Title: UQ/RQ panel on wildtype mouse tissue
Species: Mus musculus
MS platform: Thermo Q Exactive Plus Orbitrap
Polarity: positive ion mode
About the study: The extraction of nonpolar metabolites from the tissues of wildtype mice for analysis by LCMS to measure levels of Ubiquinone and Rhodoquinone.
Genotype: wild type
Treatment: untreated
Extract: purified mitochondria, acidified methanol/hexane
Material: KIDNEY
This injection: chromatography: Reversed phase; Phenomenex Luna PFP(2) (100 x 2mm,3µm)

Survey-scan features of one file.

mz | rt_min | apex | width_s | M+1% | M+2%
944.707 | 4.19 | 2.4e5 | 4 | 62 | 30
708.487 | 4.19 | 2.2e5 | 22 | 43 | -
910.646 | 4.21 | 1.8e5 | 4 | - | -
603.458 | 4.23 | 2.0e5 | 13 | 39 | -
702.215 | 4.24 | 3.5e6 | 2 | 67 | 53
632.394 | 4.24 | 5.6e5 | 2 | 48 | -
615.369 | 4.24 | 4.2e5 | 2 | - | -
773.444 | 4.24 | 1.9e5 | 23 | - | -
632.987 | 4.24 | 1.9e5 | 12 | 63 | -
607.390 | 4.25 | 3.4e5 | 2 | - | -
662.008 | 4.25 | 2.4e5 | 11 | - | -
962.630 | 4.27 | 2.6e5 | 5 | - | -
664.458 | 4.29 | 3.2e5 | 27 | - | -
656.512 | 4.29 | 2.4e5 | 6 | 48 | 42
963.634 | 4.30 | 1.7e5 | 5 | - | -
661.507 | 4.31 | 3.1e5 | 10 | 43 | -
818.680 | 4.31 | 3.0e5 | 3 | 48 | -
632.486 | 4.31 | 2.5e5 | 12 | - | -
631.518 | 4.31 | 1.8e5 | 3 | - | -
682.452 | 4.32 | 4.3e5 | 2 | - | -
690.527 | 4.32 | 3.7e5 | 10 | 71 | -
719.547 | 4.32 | 3.4e5 | 10 | 78 | -
988.731 | 4.32 | 2.9e5 | 6 | 61 | -
647.420 | 4.33 | 3.0e5 | 2 | - | -
695.443 | 4.35 | 5.2e5 | 2 | - | -
712.466 | 4.35 | 3.5e5 | 3 | - | -
830.649 | 4.35 | 3.3e5 | 4 | 53 | -
778.091 | 4.35 | 2.4e5 | 7 | 26 | -
809.665 | 4.35 | 1.8e5 | 2 | - | -
696.474 | 4.36 | 1.9e6 | 4 | 48 | -
748.569 | 4.36 | 3.7e5 | 9 | 70 | -
725.508 | 4.36 | 2.7e5 | 3 | - | -
804.641 | 4.36 | 1.9e5 | 3 | - | -
679.450 | 4.37 | 3.5e6 | 2 | - | -
776.234 | 4.37 | 2.9e6 | 2 | 74 | 60
972.736 | 4.37 | 7.2e5 | 5 | 56 | -
994.718 | 4.37 | 5.0e5 | 6 | 60 | -
807.111 | 4.37 | 2.1e5 | 7 | 30 | 16
777.587 | 4.39 | 2.8e5 | 9 | - | -
754.543 | 4.39 | 2.0e5 | 3 | - | -
835.629 | 4.40 | 1.9e5 | 6 | 87 | -
663.451 | 4.45 | 2.8e5 | 23 | - | -
647.423 | 4.46 | 1.9e6 | 2 | 45 | -
694.460 | 4.47 | 3.9e5 | 4 | 48 | -
649.404 | 4.48 | 1.0e6 | 4 | 42 | -
734.625 | 4.48 | 1.9e5 | 4 | 66 | -
666.425 | 4.50 | 2.0e5 | 3 | 50 | -
718.600 | 4.51 | 2.1e6 | 2 | 49 | -
850.252 | 4.51 | 7.5e5 | 2 | 83 | 69
933.871 | 4.51 | 4.2e5 | 6 | - | -
632.526 | 4.51 | 3.9e5 | 2 | - | -
672.541 | 4.51 | 3.9e5 | 3 | - | -
958.890 | 4.51 | 2.5e5 | 5 | - | -
712.582 | 4.51 | 2.0e5 | 3 | 58 | -
824.659 | 4.51 | 2.0e5 | 3 | 47 | -
812.517 | 4.51 | 1.8e5 | 8 | - | -
723.553 | 4.52 | 5.0e6 | 2 | 47 | 15
784.683 | 4.52 | 2.3e6 | 4 | 55 | -
996.732 | 4.52 | 7.2e5 | 4 | 57 | 17
701.574 | 4.52 | 6.4e5 | 3 | - | -
888.637 | 4.52 | 4.0e5 | 5 | 58 | -
995.717 | 4.52 | 3.2e5 | 4 | - | -
822.634 | 4.52 | 3.1e5 | 5 | 55 | -
826.683 | 4.52 | 2.6e5 | 4 | 63 | -
868.693 | 4.52 | 2.2e5 | 7 | 81 | -
637.480 | 4.52 | 1.8e5 | 2 | - | -
810.682 | 4.53 | 2.0e7 | 3 | 53 | 17
806.566 | 4.53 | 2.0e7 | 4 | 53 | 22
832.668 | 4.53 | 1.2e7 | 5 | 54 | 16
792.673 | 4.53 | 7.5e6 | 3 | 55 | 17
782.569 | 4.53 | 7.4e6 | 4 | 47 | 7
738.506 | 4.53 | 6.3e6 | 3 | 47 | 16
788.520 | 4.53 | 6.1e6 | 3 | 50 | -
764.522 | 4.53 | 3.5e6 | 3 | 49 | 20
630.619 | 4.53 | 2.3e6 | 3 | 47 | 21
768.550 | 4.53 | 1.8e6 | 3 | 47 | -
974.749 | 4.53 | 1.6e6 | 3 | 58 | 27
790.545 | 4.53 | 1.5e6 | 3 | - | -
900.744 | 4.53 | 1.5e6 | 4 | 57 | 16
648.629 | 4.53 | 1.1e6 | 2 | 47 | 20
752.556 | 4.53 | 9.8e5 | 3 | 51 | -
766.658 | 4.53 | 9.7e5 | 3 | - | -
778.570 | 4.53 | 9.4e5 | 4 | 46 | 34
781.576 | 4.53 | 8.2e5 | 3 | - | -
762.497 | 4.53 | 7.7e5 | 3 | 50 | -
972.736 | 4.53 | 7.4e5 | 3 | 57 | -
848.637 | 4.53 | 7.2e5 | 4 | 53 | 30
898.729 | 4.53 | 6.9e5 | 4 | 59 | -
770.567 | 4.53 | 6.6e5 | 2 | - | -
728.561 | 4.53 | 6.5e5 | 3 | 44 | 36
625.514 | 4.53 | 6.5e5 | 2 | 40 | 27
791.559 | 4.53 | 5.8e5 | 3 | - | -
744.556 | 4.53 | 5.6e5 | 4 | 52 | -
926.760 | 4.53 | 5.3e5 | 4 | 69 | 23
754.567 | 4.53 | 5.1e5 | 3 | - | -
651.534 | 4.53 | 4.6e5 | 2 | - | -
874.730 | 4.53 | 4.4e5 | 6 | 57 | -
613.479 | 4.53 | 4.4e5 | 3 | 50 | -
956.733 | 4.53 | 4.3e5 | 3 | 69 | -
796.689 | 4.53 | 4.1e5 | 3 | - | -
872.713 | 4.53 | 4.1e5 | 4 | 71 | -
647.503 | 4.53 | 3.7e5 | 3 | 42 | -
604.610 | 4.53 | 3.6e5 | 3 | 33 | -
772.519 | 4.53 | 3.5e5 | 3 | - | -
732.549 | 4.53 | 3.5e5 | 4 | 55 | -
746.519 | 4.53 | 3.4e5 | 3 | 50 | -
847.711 | 4.53 | 3.2e5 | 4 | - | -
777.551 | 4.53 | 3.1e5 | 4 | - | -
800.669 | 4.53 | 2.7e5 | 4 | - | -
715.498 | 4.53 | 2.6e5 | 2 | - | -
612.611 | 4.53 | 2.5e5 | 2 | 32 | -
924.755 | 4.53 | 2.5e5 | 4 | 60 | -
601.518 | 4.53 | 2.3e5 | 3 | 28 | -
696.493 | 4.53 | 2.2e5 | 2 | 60 | -
988.725 | 4.53 | 2.1e5 | 3 | - | -
722.506 | 4.53 | 2.0e5 | 6 | - | -
954.724 | 4.53 | 2.0e5 | 4 | - | -
990.734 | 4.53 | 1.9e5 | 4 | - | -
950.765 | 4.53 | 1.8e5 | 5 | 61 | -
804.584 | 4.53 | 1.8e5 | 7 | - | -
756.564 | 4.53 | 1.7e5 | 5 | - | -
622.608 | 4.53 | 1.7e5 | 3 | - | -
663.497 | 4.54 | 3.6e6 | 2 | 47 | 14
641.514 | 4.54 | 3.5e6 | 2 | 47 | -
617.514 | 4.54 | 1.5e6 | 2 | 45 | 9
623.503 | 4.54 | 7.3e5 | 2 | - | -
689.507 | 4.54 | 6.4e5 | 4 | 42 | -
679.458 | 4.54 | 6.2e5 | 4 | - | -
668.653 | 4.54 | 5.9e5 | 2 | 49 | 17
608.520 | 4.54 | 5.8e5 | 3 | 48 | 14
667.529 | 4.54 | 5.7e5 | 3 | 60 | -
658.540 | 4.55 | 9.1e6 | 3 | 47 | 13
634.540 | 4.55 | 1.8e6 | 2 | 42 | -
684.555 | 4.55 | 1.8e6 | 4 | 53 | -
639.494 | 4.55 | 7.6e5 | 4 | - | -
852.694 | 4.55 | 5.9e5 | 4 | 62 | -
729.419 | 4.55 | 3.2e5 | 43 | 38 | 15
705.521 | 4.55 | 2.8e5 | 5 | 66 | -
603.536 | 4.55 | 2.5e5 | 10 | - | -
835.585 | 4.55 | 2.4e5 | 4 | - | -
681.469 | 4.55 | 2.1e5 | 2 | - | -
615.585 | 4.55 | 1.8e5 | 7 | - | -
674.579 | 4.56 | 4.2e5 | 2 | 58 | 19
937.813 | 4.56 | 3.8e5 | 3 | 71 | -
685.393 | 4.56 | 3.5e5 | 31 | - | -
652.449 | 4.56 | 3.0e5 | 3 | - | -
758.572 | 4.56 | 2.8e5 | 6 | 50 | -
686.569 | 4.57 | 2.3e6 | 3 | 49 | -
607.392 | 4.57 | 1.2e6 | 3 | 42 | 9
691.521 | 4.57 | 1.1e6 | 5 | - | -
932.868 | 4.57 | 6.1e5 | 6 | - | -
700.574 | 4.57 | 4.9e5 | 6 | - | -
624.418 | 4.57 | 4.8e5 | 2 | - | -
714.600 | 4.58 | 3.2e5 | 3 | - | -
820.671 | 4.58 | 2.0e5 | 3 | 51 | -
696.475 | 4.60 | 2.9e5 | 4 | 45 | -
679.450 | 4.61 | 3.2e5 | 3 | - | -
718.536 | 4.61 | 2.4e5 | 5 | - | -
719.540 | 4.61 | 2.1e5 | 10 | - | -
600.573 | 4.61 | 2.1e5 | 5 | 55 | -
688.590 | 4.62 | 1.9e6 | 2 | 48 | -
939.827 | 4.62 | 5.8e5 | 5 | 65 | 21
618.585 | 4.62 | 4.7e5 | 6 | 39 | 14
653.549 | 4.62 | 3.9e5 | 3 | 56 | -
961.804 | 4.62 | 2.5e5 | 4 | 60 | -
644.599 | 4.63 | 1.5e6 | 4 | 47 | 12
693.543 | 4.63 | 1.2e6 | 3 | 46 | -
647.460 | 4.63 | 1.1e6 | 2 | 47 | -
626.589 | 4.63 | 9.4e5 | 4 | 47 | 12
636.594 | 4.63 | 4.1e5 | 4 | 50 | 25
671.561 | 4.63 | 1.8e5 | 2 | - | -
751.585 | 4.66 | 2.4e5 | 2 | - | -
609.518 | 4.66 | 1.8e5 | 2 | - | -
851.609 | 4.67 | 3.2e5 | 5 | - | -
615.495 | 4.67 | 2.2e5 | 2 | - | -
852.636 | 4.67 | 1.7e5 | 5 | - | -
806.569 | 4.68 | 6.1e6 | 4 | 50 | 21
782.569 | 4.68 | 2.2e6 | 4 | 47 | 13
686.577 | 4.68 | 6.0e5 | 2 | - | -
832.573 | 4.68 | 4.6e5 | 2 | 75 | -
664.621 | 4.68 | 4.1e5 | 2 | 48 | -
790.552 | 4.68 | 3.7e5 | 3 | - | -
900.744 | 4.68 | 3.5e5 | 4 | 59 | -
816.582 | 4.68 | 2.8e5 | 4 | - | -
778.564 | 4.68 | 2.7e5 | 4 | 53 | -
811.620 | 4.68 | 1.8e5 | 5 | - | -
647.419 | 4.68 | 1.8e5 | 2 | - | -
834.685 | 4.69 | 1.2e6 | 3 | 53 | -
794.700 | 4.69 | 2.8e5 | 5 | - | -
872.713 | 4.69 | 1.8e5 | 4 | - | -
924.269 | 4.70 | 1.2e6 | 3 | 92 | 85
651.548 | 4.70 | 2.0e5 | 2 | - | -
629.562 | 4.70 | 1.9e5 | 3 | - | -
623.386 | 4.71 | 2.1e6 | 3 | 43 | 11
696.473 | 4.71 | 4.2e5 | 3 | 51 | -
732.492 | 4.72 | 3.6e5 | 5 | - | -
752.529 | 4.72 | 3.5e5 | 6 | - | -
724.508 | 4.72 | 2.9e5 | 2 | 48 | -
750.521 | 4.73 | 1.1e6 | 5 | - | -
663.454 | 4.74 | 1.2e8 | 4 | 46 | 11
607.391 | 4.74 | 4.0e6 | 3 | 42 | 11
701.409 | 4.74 | 1.4e6 | 4 | 45 | 17
812.700 | 4.74 | 6.6e5 | 6 | 59 | -
726.460 | 4.74 | 5.3e5 | 4 | 51 | 14
762.558 | 4.74 | 5.1e5 | 5 | 62 | -
663.153 | 4.74 | 2.7e5 | 5 | 47 | -
680.724 | 4.74 | 2.3e5 | 5 | 59 | -
790.534 | 4.74 | 2.2e5 | 10 | - | -
768.551 | 4.74 | 1.8e5 | 4 | - | -
680.479 | 4.75 | 4.2e7 | 5 | 47 | 12
708.510 | 4.75 | 1.4e7 | 5 | 49 | 12
736.541 | 4.75 | 5.1e6 | 5 | 52 | -
685.435 | 4.75 | 2.6e6 | 5 | 43 | 10
663.219 | 4.75 | 8.5e5 | 4 | 46 | 10
663.688 | 4.75 | 7.7e5 | 5 | 48 | -
792.599 | 4.75 | 6.5e5 | 5 | - | -
663.756 | 4.75 | 3.1e5 | 4 | 46 | -
680.234 | 4.75 | 2.5e5 | 5 | 53 | -
975.765 | 4.75 | 2.2e5 | 6 | 79 | -
721.504 | 4.75 | 2.2e5 | 6 | - | -
731.490 | 4.76 | 7.6e5 | 5 | - | -
751.524 | 4.76 | 6.0e5 | 6 | - | -
722.516 | 4.76 | 4.7e5 | 4 | 51 | -
836.563 | 4.76 | 3.9e5 | 4 | 63 | 24
862.650 | 4.78 | 5.3e5 | 4 | 54 | 20
849.594 | 4.78 | 2.5e5 | 6 | - | -
868.599 | 4.78 | 2.2e5 | 2 | - | -
844.643 | 4.79 | 4.8e5 | 4 | 63 | -
843.628 | 4.79 | 2.3e5 | 2 | - | -
679.448 | 4.80 | 1.3e6 | 3 | - | -
773.427 | 4.80 | 1.7e5 | 12 | 37 | -
646.613 | 4.81 | 1.5e7 | 3 | 46 | 11
610.595 | 4.81 | 4.0e5 | 4 | 48 | -
724.503 | 4.81 | 2.2e5 | 3 | 46 | -
628.603 | 4.82 | 1.1e7 | 3 | 48 | 11
668.594 | 4.82 | 3.7e6 | 4 | 46 | 11
738.507 | 4.82 | 6.3e5 | 74 | - | -
666.639 | 4.82 | 5.2e5 | 5 | 42 | -
684.572 | 4.82 | 2.0e5 | 3 | 41 | -
638.606 | 4.83 | 3.1e5 | 4 | 47 | -
642.580 | 4.84 | 1.7e6 | 3 | 44 | 12
640.625 | 4.84 | 3.3e5 | 5 | 43 | -
620.598 | 4.85 | 9.5e6 | 4 | 45 | 10
602.588 | 4.85 | 7.2e6 | 4 | 45 | 10
833.596 | 4.85 | 3.4e5 | 8 | - | -
828.665 | 4.86 | 4.2e5 | 5 | 64 | 36
790.657 | 4.91 | 4.3e5 | 3 | 52 | -
603.524 | 4.91 | 1.9e5 | 2 | - | -
764.644 | 4.92 | 4.3e5 | 4 | 52 | 20
811.625 | 4.94 | 4.0e5 | 4 | 58 | 21
660.623 | 4.94 | 3.2e5 | 6 | 44 | 14
860.679 | 4.94 | 2.1e5 | 3 | 65 | 33
865.627 | 4.94 | 1.8e5 | 3 | 66 | -
610.627 | 4.95 | 8.1e5 | 14 | 41 | -
814.637 | 4.95 | 8.0e5 | 3 | 60 | -
793.611 | 4.95 | 4.0e5 | 5 | 58 | -
819.588 | 4.95 | 2.8e5 | 3 | 65 | 20
634.614 | 4.97 | 4.5e6 | 4 | 45 | 11
616.603 | 4.97 | 3.0e6 | 4 | 45 | 10
656.596 | 4.97 | 4.3e5 | 4 | 49 | 12
608.600 | 4.97 | 2.6e5 | 7 | - | -
998.290 | 4.98 | 5.7e5 | 4 | 77 | -
706.597 | 5.01 | 3.2e5 | 4 | 46 | -
680.586 | 5.02 | 3.5e5 | 4 | 48 | 14
603.519 | 5.02 | 2.8e5 | 10 | - | -
647.459 | 5.02 | 1.9e5 | 4 | - | -
750.407 | 5.03 | 4.1e5 | 4 | 51 | 57
610.185 | 5.05 | 1.6e6 | 4 | 59 | 45
826.632 | 5.05 | 4.3e5 | 4 | 58 | -
685.390 | 5.05 | 2.8e5 | 94 | 35 | 16
912.749 | 5.05 | 2.2e5 | 4 | 57 | -
795.629 | 5.06 | 6.6e5 | 4 | - | -
796.642 | 5.06 | 4.0e5 | 4 | 57 | 24
911.731 | 5.06 | 2.0e5 | 5 | - | -
886.749 | 5.06 | 1.9e5 | 7 | 52 | 27
766.656 | 5.08 | 3.4e5 | 4 | 51 | -
792.675 | 5.08 | 2.7e5 | 4 | - | -
648.629 | 5.09 | 1.6e7 | 7 | 47 | 12
630.619 | 5.09 | 1.1e7 | 7 | 47 | 11
622.614 | 5.09 | 3.2e6 | 5 | 45 | 11
604.604 | 5.09 | 2.5e6 | 6 | 44 | 10
828.658 | 5.09 | 6.4e5 | 4 | 58 | 21
644.595 | 5.09 | 3.3e5 | 6 | 42 | -
670.610 | 5.10 | 2.5e6 | 7 | 45 | 11
612.610 | 5.10 | 3.6e5 | 7 | 47 | -
833.596 | 5.12 | 3.0e5 | 6 | - | -
668.655 | 5.14 | 2.8e5 | 9 | 49 | -
838.610 | 5.18 | 1.7e5 | 4 | 59 | -
860.677 | 5.19 | 3.6e5 | 3 | 63 | -
744.592 | 5.23 | 6.3e5 | 4 | 52 | 17
727.566 | 5.23 | 3.9e5 | 4 | 64 | 20
680.481 | 5.24 | 4.0e5 | 28 | - | -
893.719 | 5.26 | 3.5e5 | 10 | 58 | -
636.630 | 5.27 | 1.9e6 | 6 | 46 | -
618.619 | 5.27 | 1.3e6 | 6 | 45 | 12
824.655 | 5.27 | 9.9e5 | 4 | 65 | -
662.646 | 5.27 | 5.3e5 | 5 | - | -
644.632 | 5.27 | 3.2e5 | 5 | 47 | 16
663.640 | 5.27 | 2.6e5 | 5 | - | -
867.705 | 5.27 | 2.4e5 | 14 | - | -
658.611 | 5.27 | 1.7e5 | 6 | 55 | 19
888.766 | 5.28 | 4.5e5 | 7 | 51 | 30
638.652 | 5.28 | 3.7e5 | 12 | - | -
862.758 | 5.28 | 3.0e5 | 10 | 51 | -
853.732 | 5.28 | 2.1e5 | 5 | 62 | -
860.737 | 5.30 | 3.2e5 | 11 | - | -
992.769 | 5.30 | 2.5e5 | 4 | 84 | -
834.724 | 5.31 | 2.0e5 | 9 | 61 | -
891.702 | 5.32 | 1.7e5 | 8 | 60 | -
916.745 | 5.35 | 2.8e5 | 4 | - | -
615.579 | 5.36 | 7.1e5 | 13 | 44 | 10
917.734 | 5.36 | 2.4e5 | 6 | 52 | -
942.757 | 5.37 | 4.6e5 | 5 | 69 | 43
864.770 | 5.41 | 7.4e5 | 11 | 57 | -
838.756 | 5.41 | 2.6e5 | 10 | 56 | -
870.726 | 5.42 | 2.8e5 | 12 | - | -
650.645 | 5.44 | 8.4e6 | 7 | 48 | 11
632.635 | 5.44 | 5.5e6 | 7 | 48 | 13
684.203 | 5.44 | 1.0e6 | 6 | 64 | 50
672.626 | 5.44 | 7.9e5 | 6 | 49 | 12
891.797 | 5.45 | 4.1e5 | 6 | - | -
614.624 | 5.45 | 2.1e5 | 9 | - | -
890.781 | 5.46 | 7.9e5 | 12 | - | -
895.735 | 5.46 | 6.1e5 | 12 | - | -
916.797 | 5.46 | 3.4e5 | 10 | - | -
921.749 | 5.46 | 2.5e5 | 11 | 63 | 30
793.612 | 5.47 | 2.5e5 | 4 | - | -
855.746 | 5.47 | 2.1e5 | 11 | 63 | -
794.621 | 5.48 | 4.9e5 | 4 | 54 | -
843.707 | 5.48 | 1.8e5 | 12 | 56 | -
869.721 | 5.49 | 4.7e5 | 12 | - | -
912.764 | 5.49 | 4.2e5 | 17 | 63 | -
896.733 | 5.49 | 4.1e5 | 11 | - | -
628.375 | 5.49 | 2.4e5 | 5 | 42 | 10
866.723 | 5.49 | 2.3e5 | 8 | - | -
897.723 | 5.49 | 2.3e5 | 10 | 47 | -
620.438 | 5.49 | 1.8e5 | 218 | - | -
608.636 | 5.49 | 1.7e5 | 4 | 43 | -
886.751 | 5.50 | 6.6e5 | 6 | 61 | -
892.730 | 5.50 | 4.2e5 | 6 | - | -
904.763 | 5.51 | 2.0e5 | 12 | 63 | -
699.596 | 5.52 | 7.9e5 | 4 | 47 | 16
942.766 | 5.52 | 1.9e5 | 4 | - | -
862.752 | 5.54 | 9.2e5 | 5 | 57 | -
888.767 | 5.54 | 8.5e5 | 8 | 57 | -
867.709 | 5.54 | 4.1e5 | 10 | 56 | -
914.787 | 5.54 | 4.0e5 | 8 | 64 | -
836.738 | 5.54 | 2.9e5 | 6 | 58 | -
824.601 | 5.57 | 4.4e5 | 4 | 59 | 22
919.744 | 5.57 | 3.9e5 | 10 | 56 | -
968.773 | 5.58 | 3.8e5 | 6 | 69 | 30
973.727 | 5.59 | 2.5e5 | 4 | 68 | 32
893.724 | 5.60 | 5.1e5 | 11 | - | -
918.755 | 5.62 | 3.1e5 | 9 | - | -
944.770 | 5.63 | 3.3e5 | 5 | 68 | 30
949.726 | 5.64 | 3.6e5 | 4 | 72 | 28
923.715 | 5.64 | 3.0e5 | 6 | 73 | 33
664.657 | 5.67 | 1.7e5 | 7 | 49 | 17
646.652 | 5.68 | 2.1e5 | 6 | 48 | -
817.609 | 5.69 | 2.0e6 | 6 | 59 | 18
833.584 | 5.69 | 6.8e5 | 7 | 62 | 27
812.656 | 5.70 | 3.3e6 | 6 | 60 | 18
795.630 | 5.70 | 3.2e6 | 5 | 61 | 19
899.713 | 5.75 | 5.5e5 | 5 | 62 | -
873.696 | 5.75 | 3.2e5 | 6 | 62 | 21
915.673 | 5.76 | 2.1e5 | 6 | 61 | 32
808.589 | 5.77 | 3.8e5 | 16 | 54 | -
842.723 | 5.78 | 2.4e5 | 11 | 54 | -
794.641 | 5.81 | 2.5e5 | 4 | - | -
898.756 | 5.81 | 2.3e5 | 11 | - | -
923.774 | 5.81 | 1.9e5 | 20 | - | -
871.738 | 5.82 | 3.5e5 | 12 | 58 | -
866.782 | 5.82 | 2.8e5 | 12 | 50 | -
944.773 | 5.82 | 2.7e5 | 4 | 76 | -
772.528 | 5.83 | 1.2e6 | 59 | 47 | -
892.799 | 5.83 | 3.7e5 | 12 | - | -
852.630 | 5.83 | 3.0e5 | 7 | 61 | 28
893.728 | 5.83 | 2.7e5 | 7 | - | -
914.782 | 5.84 | 2.2e5 | 7 | 50 | -
888.767 | 5.85 | 4.0e5 | 8 | - | -
889.793 | 5.85 | 1.9e5 | 4 | - | -
868.738 | 5.86 | 4.9e5 | 13 | - | -
862.754 | 5.86 | 1.9e5 | 8 | - | -
916.807 | 5.87 | 4.0e5 | 6 | 60 | 60
890.785 | 5.88 | 8.4e5 | 11 | 60 | -
869.733 | 5.88 | 4.9e5 | 15 | - | -
864.768 | 5.90 | 6.5e5 | 10 | 59 | -
794.508 | 5.90 | 1.9e5 | 45 | 51 | -
895.748 | 5.94 | 8.0e5 | 17 | - | -
894.752 | 5.98 | 8.0e5 | 19 | - | -
915.679 | 5.98 | 2.2e5 | 9 | - | -
946.786 | 6.02 | 7.1e5 | 7 | 71 | 32
920.771 | 6.03 | 1.3e6 | 12 | 73 | 30
951.741 | 6.03 | 4.2e5 | 6 | 67 | 28
941.697 | 6.03 | 3.8e5 | 9 | 69 | 31
967.712 | 6.03 | 2.0e5 | 6 | 72 | 36
925.726 | 6.04 | 7.4e5 | 7 | 67 | 27
862.680 | 6.08 | 2.3e5 | 6 | 60 | -
849.695 | 6.10 | 3.9e5 | 9 | 56 | 19
844.740 | 6.11 | 6.9e5 | 9 | 58 | 20
